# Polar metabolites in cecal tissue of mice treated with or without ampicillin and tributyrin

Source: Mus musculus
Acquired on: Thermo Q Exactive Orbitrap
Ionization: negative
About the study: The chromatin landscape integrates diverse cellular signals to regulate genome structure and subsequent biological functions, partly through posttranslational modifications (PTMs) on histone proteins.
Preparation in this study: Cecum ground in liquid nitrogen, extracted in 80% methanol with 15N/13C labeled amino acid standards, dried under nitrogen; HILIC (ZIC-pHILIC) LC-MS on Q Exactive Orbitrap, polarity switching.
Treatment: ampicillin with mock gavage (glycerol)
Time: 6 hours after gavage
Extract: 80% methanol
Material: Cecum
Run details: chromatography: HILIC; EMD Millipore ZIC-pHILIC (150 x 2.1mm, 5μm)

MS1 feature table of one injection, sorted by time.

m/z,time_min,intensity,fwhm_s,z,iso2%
334.859,18.82,7.9e4,14,-,-
220.887,18.82,7.3e4,14,-,-
306.864,18.82,5.9e4,14,-,-
280.908,18.82,5.4e4,12,-,-
116.072,18.82,3.5e4,204,-,-
250.898,18.86,3.5e5,16,-,-
222.903,18.86,2.0e5,12,-,-
252.896,18.86,5.1e4,14,-,-
304.848,18.86,3.8e4,14,-,-
166.936,18.89,1.2e5,16,-,-
318.885,18.89,1.1e5,12,-,-
196.947,18.89,9.5e4,16,-,-
138.942,18.89,7.1e4,16,-,-
184.947,18.89,4.2e4,14,-,-
61.008,18.89,4.2e4,35,-,-
440.824,18.90,3.4e4,12,-,-
236.940,18.92,1.6e5,14,-,-
168.952,18.92,1.1e5,19,-,-
290.890,18.92,8.1e4,12,-,-
320.901,18.92,4.6e4,14,-,-
68.996,18.92,4.5e4,10,-,-
129.014,18.92,4.3e4,47,-,-
288.875,18.92,4.0e4,14,-,-
206.929,18.95,2.6e5,17,-,-
264.934,18.95,1.5e5,16,-,-
112.946,18.95,7.3e4,8,-,-
332.922,18.95,6.1e4,17,-,-
142.051,18.95,4.5e4,27,-,-
522.848,18.96,3.8e4,12,1,11
590.835,18.96,3.6e4,12,-,-
454.861,18.96,3.6e4,12,-,-
72.996,18.99,1.7e5,8,-,-
302.911,18.99,1.6e5,17,-,-
274.916,18.99,1.4e5,14,-,-
113.025,18.99,1.3e5,16,-,-
204.913,18.99,9.2e4,16,-,-
304.927,18.99,6.2e4,16,-,-
370.899,18.99,5.5e4,14,-,-
468.897,18.99,3.7e4,15,1,13
128.981,19.02,2.1e5,33,-,-
272.901,19.02,1.0e5,14,-,-
340.888,19.02,5.9e4,14,-,-
86.995,19.02,5.6e4,27,-,-
89.941,19.02,4.4e4,131,-,-
244.906,19.02,3.4e4,16,-,-
574.861,19.03,5.7e4,15,1,8
506.874,19.03,5.7e4,14,1,9
438.886,19.03,4.4e4,15,1,-
478.879,19.03,4.2e4,14,-,-
448.869,19.03,4.1e4,14,-,-
476.863,19.03,3.9e4,14,-,-
446.853,19.03,3.6e4,15,-,-
140.978,19.05,6.4e4,27,-,-
258.992,19.05,6.3e4,17,-,-
68.996,19.05,6.0e4,21,-,-
342.904,19.05,4.6e4,14,-,-
59.985,19.05,3.6e4,14,-,-
642.850,19.06,3.9e4,15,-,-
150.962,19.08,2.3e5,23,-,-
122.968,19.08,2.3e5,23,-,-
188.939,19.08,1.8e5,21,-,-
72.995,19.08,1.7e5,8,-,-
162.960,19.08,1.5e5,19,-,-
124.983,19.08,3.9e4,25,-,-
60.977,19.08,3.7e4,10,-,-
125.900,19.08,3.6e4,12,-,-
256.927,19.12,2.2e5,19,-,-
324.914,19.12,1.8e5,17,-,-
326.930,19.12,1.7e5,19,-,-
356.940,19.12,1.2e5,17,-,-
102.957,19.12,9.4e4,31,-,-
166.957,19.12,8.1e4,21,-,-
206.950,19.12,6.5e4,19,-,-
157.012,19.12,4.2e4,29,-,-
354.925,19.15,1.6e5,21,-,-
144.975,19.15,7.1e4,29,-,-
230.530,19.15,5.3e4,17,-,-
394.917,19.15,4.7e4,19,-,-
392.902,19.15,4.4e4,19,-,-
280.989,19.15,3.9e4,17,-,-
232.944,19.15,3.8e4,23,-,-
226.966,19.15,3.6e4,29,-,-
131.071,19.15,3.6e4,492,-,-
424.928,19.15,3.5e4,15,-,-
490.900,19.15,1.7e5,29,1,-
452.923,19.15,1.4e5,21,1,3
462.905,19.15,1.1e5,29,1,-
460.890,19.15,1.1e5,27,1,-
530.893,19.15,8.7e4,31,1,-
520.911,19.15,8.5e4,27,-,-
72.996,19.18,2.1e5,19,-,-
296.919,19.18,9.5e4,17,-,-
422.912,19.18,3.9e4,15,-,-
558.888,19.19,1.5e5,31,1,-
528.877,19.19,7.8e4,31,-,-
500.882,19.19,6.6e4,31,1,-
492.916,19.19,4.8e4,29,-,-
462.067,19.19,3.8e4,17,-,-
80.012,19.21,2.4e5,31,-,-
153.112,19.21,1.5e5,23,-,-
168.973,19.21,1.4e5,25,-,-
384.935,19.21,9.1e4,19,-,-
85.994,19.21,9.1e4,29,-,-
364.907,19.21,5.8e4,17,-,-
153.982,19.21,5.5e4,25,-,-
184.968,19.21,5.4e4,27,-,-
124.007,19.21,3.6e4,77,-,-
498.866,19.22,6.6e4,31,-,-
598.881,19.22,5.4e4,31,-,-
470.871,19.22,4.5e4,31,-,-
538.859,19.22,4.0e4,31,-,-
536.843,19.22,3.8e4,31,-,-
228.932,19.24,1.1e5,19,-,-
112.947,19.24,8.0e4,12,-,-
213.086,19.28,1.2e5,21,-,-
626.875,19.28,1.0e5,31,1,-
666.868,19.28,3.6e4,29,-,-
113.024,19.31,9.3e4,10,-,-
89.941,19.31,3.8e4,118,-,-
596.865,19.31,6.8e4,31,1,-
566.854,19.31,6.7e4,29,1,-
694.863,19.31,6.6e4,29,-,-
664.852,19.31,5.0e4,29,1,-
568.870,19.31,4.9e4,31,-,-
634.841,19.31,4.8e4,27,1,-
732.840,19.31,4.1e4,25,1,-
762.850,19.31,4.0e4,27,1,-
800.828,19.31,3.9e4,23,-,-
672.818,19.31,3.6e4,25,1,-
702.829,19.35,4.1e4,25,-,-
123.902,19.37,8.7e4,117,-,-
824.726,19.38,4.0e4,25,-,-
604.831,19.41,3.4e4,29,-,-
61.008,19.44,4.1e4,21,-,-
101.025,19.54,1.8e5,43,-,-
72.996,19.54,9.0e4,27,-,-
174.108,19.54,6.5e4,24,-,-
131.083,19.57,9.8e4,20,-,-
183.113,19.60,3.5e5,24,-,-
241.092,19.60,1.3e5,25,1,-
170.021,19.60,1.2e5,210,-,-
147.030,19.60,7.7e4,174,-,-
99.009,19.60,4.4e4,45,-,-
85.030,19.63,6.8e4,22,-,-
106.041,19.67,1.6e5,23,-,-
107.036,19.67,6.4e4,8,-,-
579.028,19.67,2.3e5,16,1,-
129.019,19.70,1.7e5,31,1,-
195.051,19.70,8.3e4,65,-,-
251.100,19.73,5.2e4,24,-,-
61.008,19.73,4.0e4,12,-,-
170.997,19.73,3.8e4,124,-,-
323.146,19.73,3.7e4,16,-,-
133.014,19.76,6.1e4,158,-,-
97.012,19.80,9.6e4,28,-,-
111.009,19.83,8.7e4,24,-,-
240.871,19.90,6.2e4,32,-,-
60.977,19.93,4.0e4,8,-,-
107.036,19.93,4.0e4,14,-,-
103.999,19.99,1.3e5,107,-,-
130.984,19.99,6.2e4,41,-,-
237.871,19.99,4.8e4,26,-,-
234.872,19.99,4.4e4,20,-,-
238.870,20.03,5.6e4,24,-,-
61.009,20.03,4.4e4,18,-,-
60.977,20.03,4.1e4,16,-,-
146.966,20.03,3.5e4,445,-,-
113.989,20.06,5.4e4,264,-,-
72.996,20.09,7.4e4,16,-,-
254.926,20.16,6.9e4,139,-,-
234.924,20.16,5.3e4,266,-,-
84.009,20.23,3.7e5,461,-,-
270.900,20.23,4.1e4,173,-,-
164.959,20.26,1.4e5,20,-,-
72.996,20.26,7.1e4,12,-,-
129.014,20.26,4.8e4,459,-,-
61.008,20.26,4.0e4,8,-,-
112.052,20.36,1.7e5,26,1,-
62.997,20.42,1.5e5,405,-,-
107.036,20.42,7.3e4,12,-,-
60.977,20.42,4.3e4,10,-,-
232.944,20.42,4.0e4,194,-,-
90.028,20.46,1.3e5,28,-,-
118.927,20.49,5.7e4,133,-,-
117.929,20.52,2.2e5,121,-,-
195.906,20.52,9.1e4,105,-,-
114.934,20.56,9.9e4,52,-,-
134.895,20.56,7.6e4,87,-,-
206.929,20.56,3.6e4,177,-,-
72.996,20.62,7.3e4,36,-,-
111.009,20.62,4.9e4,12,-,-
60.977,20.62,4.3e4,42,-,-
192.911,20.62,3.8e4,81,-,-
61.008,20.69,4.1e4,14,-,-
99.009,20.75,4.0e4,50,-,-
128.960,20.82,2.0e5,491,-,-
112.052,20.82,1.5e5,10,1,-
172.958,20.82,5.9e4,335,-,-
164.957,20.85,1.9e5,340,-,-
126.031,20.85,1.4e5,97,-,-
